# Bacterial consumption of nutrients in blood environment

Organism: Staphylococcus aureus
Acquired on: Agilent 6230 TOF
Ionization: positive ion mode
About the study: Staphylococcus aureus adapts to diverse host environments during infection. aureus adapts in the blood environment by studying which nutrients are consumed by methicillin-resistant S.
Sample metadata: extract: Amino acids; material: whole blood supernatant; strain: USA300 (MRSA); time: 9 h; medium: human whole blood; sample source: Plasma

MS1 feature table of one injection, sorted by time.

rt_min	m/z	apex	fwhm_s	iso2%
12.59	329.974	8.2e3	27	-
12.59	361.058	7.9e3	8	-
12.60	310.052	1.2e4	17	-
12.60	391.059	7.1e3	5	-
12.62	241.204	8.3e3	7	-
12.62	108.548	7.9e3	19	-
12.64	130.081	1.2e4	9	-
12.64	276.087	9.4e3	16	-
12.64	199.076	7.2e3	5	-
12.64	263.177	6.5e3	12	-
12.65	333.031	1.7e4	51	-
12.67	337.036	6.8e3	8	-
12.69	299.040	8.2e3	13	-
12.70	161.130	3.2e4	11	-
12.72	274.997	1.4e4	37	-
12.72	235.966	8.7e3	16	-
12.74	157.170	2.3e4	11	-
12.75	113.106	1.9e4	30	-
12.75	276.995	1.2e4	17	-
12.77	312.030	8.6e3	14	-
12.77	263.182	8.1e3	7	-
12.79	316.689	1.2e4	6	-
12.79	147.981	6.8e3	9	-
12.80	223.198	9.9e3	6	-
12.80	354.054	7.6e3	9	-
12.82	295.041	1.2e4	20	-
12.84	233.971	1.0e4	28	-
12.84	318.021	7.7e3	40	-
12.84	303.037	7.2e3	22	-
12.84	268.124	7.0e3	6	-
12.84	204.049	6.6e3	5	-
12.85	134.080	1.5e4	9	-
12.85	295.203	1.2e4	9	-
12.87	350.054	2.3e4	32	-
12.87	87.049	2.1e4	8	-
12.87	367.069	1.7e4	36	-
12.87	276.999	1.4e4	9	-
12.87	203.102	1.2e4	17	-
12.87	206.166	1.0e4	11	-
12.87	285.030	9.9e3	10	-
12.87	283.032	9.1e3	22	-
12.87	276.033	8.1e3	18	-
12.87	178.057	7.0e3	8	-
12.87	370.060	6.9e3	18	-
12.89	328.965	2.8e4	42	-
12.89	229.121	2.6e4	154	-
12.89	387.006	2.6e4	52	-
12.89	293.044	1.3e4	36	-
12.89	229.052	1.3e4	167	-
12.89	310.047	1.2e4	12	-
12.89	313.011	9.5e3	13	-
12.89	354.061	8.7e3	11	-
12.89	311.953	7.5e3	17	-
12.89	68.021	6.6e3	15	-
12.90	197.075	3.5e4	10	-
12.90	228.101	3.2e4	57	-
12.90	58.065	1.5e4	14	-
12.90	235.011	1.1e4	33	-
12.90	257.129	1.1e4	19	-
12.90	340.048	1.0e4	47	-
12.90	158.078	8.6e3	38	-
12.90	326.048	8.5e3	21	-
12.90	338.047	7.6e3	14	-
12.90	355.051	6.6e3	10	-
12.92	112.553	1.3e4	51	-
12.92	232.106	1.3e4	16	-
12.92	224.019	8.8e3	12	-
12.92	389.034	8.6e3	13	-
12.92	307.036	8.5e3	32	-
12.92	357.062	7.9e3	21	-
12.92	343.063	7.9e3	13	-
12.92	219.120	7.0e3	9	-
12.94	335.035	2.7e4	43	-
12.94	211.091	2.6e4	178	-
12.94	210.094	2.2e4	26	-
12.94	126.100	1.5e4	13	-
12.94	200.034	1.4e4	20	-
12.94	250.106	1.4e4	17	-
12.94	313.005	8.8e3	14	-
12.94	359.012	8.8e3	29	-
12.94	145.004	8.7e3	15	-
12.94	219.063	8.6e3	8	-
12.94	142.083	8.1e3	14	-
12.94	371.076	7.9e3	23	-
12.94	337.045	7.9e3	11	-
12.94	319.140	7.7e3	8	-
12.94	371.004	7.3e3	23	-
12.94	141.959	7.2e3	12	-
12.94	154.072	7.1e3	6	-
12.95	151.069	3.4e4	25	-
12.95	193.079	2.1e4	14	-
12.95	116.527	2.1e4	7	-
12.95	248.092	1.9e4	51	-
12.95	129.025	1.8e4	10	-
12.95	322.191	1.6e4	106	-
12.95	295.212	1.3e4	13	-
12.95	170.067	1.2e4	6	-
12.95	182.994	1.0e4	8	-
12.95	189.059	1.0e4	28	-
12.95	181.983	9.8e3	6	-
12.95	140.954	9.3e3	9	-
12.95	277.097	8.6e3	15	-
12.95	353.052	7.8e3	25	-
12.95	109.530	7.5e3	14	-
12.95	218.055	7.1e3	9	-
12.97	369.990	2.0e4	37	-
12.97	395.224	1.4e4	14	-
12.97	216.052	1.4e4	21	-
12.97	302.967	1.4e4	53	-
12.97	218.060	7.5e3	10	-
12.97	53.007	7.5e3	14	-
12.97	133.561	7.4e3	11	-
12.99	116.060	3.2e4	18	-
12.99	147.018	1.1e4	22	-
12.99	239.184	8.8e3	8	-
13.00	442.224	1.4e4	11	-
13.00	303.093	9.0e3	16	-
13.00	352.976	6.7e3	20	-
13.00	612.304	6.6e3	8	-
13.00	520.337	6.6e3	13	-
13.02	223.072	2.4e4	31	-
13.02	236.093	1.8e4	41	-
13.02	246.064	1.7e4	32	-
13.02	408.540	1.7e4	11	-
13.02	222.100	1.2e4	14	-
13.02	224.105	7.3e3	12	-
13.04	221.066	3.6e4	47	-
13.04	200.178	2.7e4	12	-
13.04	365.525	1.1e4	9	-
13.05	182.070	2.4e4	68	-
13.05	215.111	1.9e4	5	-
13.05	250.108	1.4e4	67	-
13.05	257.132	1.1e4	155	-
13.05	326.051	7.7e3	18	-
13.05	204.047	7.6e3	11	-
13.05	345.016	7.2e3	29	-
13.05	182.998	7.1e3	9	-
13.07	265.109	3.3e4	178	-
13.07	141.033	1.7e4	19	-
13.09	175.023	2.9e4	47	-
13.09	223.124	1.9e4	33	-
13.09	369.216	7.5e3	8	-
13.10	246.475	8.6e3	9	-
13.10	337.053	7.4e3	9	-
13.10	229.201	7.1e3	13	-
13.12	127.122	2.1e4	15	-
13.12	238.107	8.7e3	8	-
13.12	276.991	7.9e3	12	-
13.12	268.131	7.0e3	14	-
13.14	295.210	1.4e4	12	-
13.14	293.174	1.3e4	32	-
13.14	308.223	7.6e3	7	-
13.14	189.113	7.0e3	9	-
13.14	337.062	6.7e3	30	-
13.15	170.074	1.0e4	30	-
13.15	307.125	8.8e3	17	-
13.15	191.056	6.5e3	15	-
13.17	258.062	1.7e4	17	-
13.17	270.112	1.2e4	43	-
13.17	76.037	1.2e4	6	-
13.17	303.092	1.0e4	48	-
13.17	287.089	9.8e3	14	-
13.17	73.586	9.6e3	10	-
13.17	291.099	7.9e3	13	-
13.19	279.121	8.5e3	7	-
13.20	233.076	1.2e4	10	-
13.20	171.086	1.1e4	13	-
13.20	249.105	1.0e4	12	-
13.20	153.072	7.4e3	35	-
13.20	224.105	6.9e3	7	-
13.22	217.113	2.0e4	311	-
13.22	161.133	1.3e4	10	-
13.22	238.117	9.8e3	13	-
13.22	150.022	7.8e3	12	-
13.24	357.254	2.6e4	14	-
13.24	156.150	2.3e4	14	-
13.24	144.121	1.8e4	62	-
13.24	239.184	1.3e4	9	-
13.25	222.112	1.1e4	33	-
13.25	287.093	1.1e4	74	-
13.25	265.177	9.2e3	8	-
13.25	173.176	6.9e3	7	-
13.27	310.206	1.5e4	80	-
13.27	159.150	1.3e4	14	-
13.27	248.094	1.3e4	15	-
13.27	305.119	8.7e3	21	-
13.27	223.205	6.8e3	38	-
13.27	191.064	6.6e3	8	-
13.27	313.996	6.5e3	17	-
13.29	236.097	1.3e4	23	-
13.29	292.256	7.1e3	15	-
13.30	263.180	7.1e3	19	-
13.32	195.159	1.6e4	16	-
13.32	280.182	7.6e3	9	-
13.32	408.298	6.5e3	7	-
13.34	203.101	8.8e3	26	-
13.34	240.116	6.6e3	11	-
13.37	148.656	2.5e4	12	-
13.37	245.236	1.8e4	12	-
13.37	153.076	7.9e3	19	-
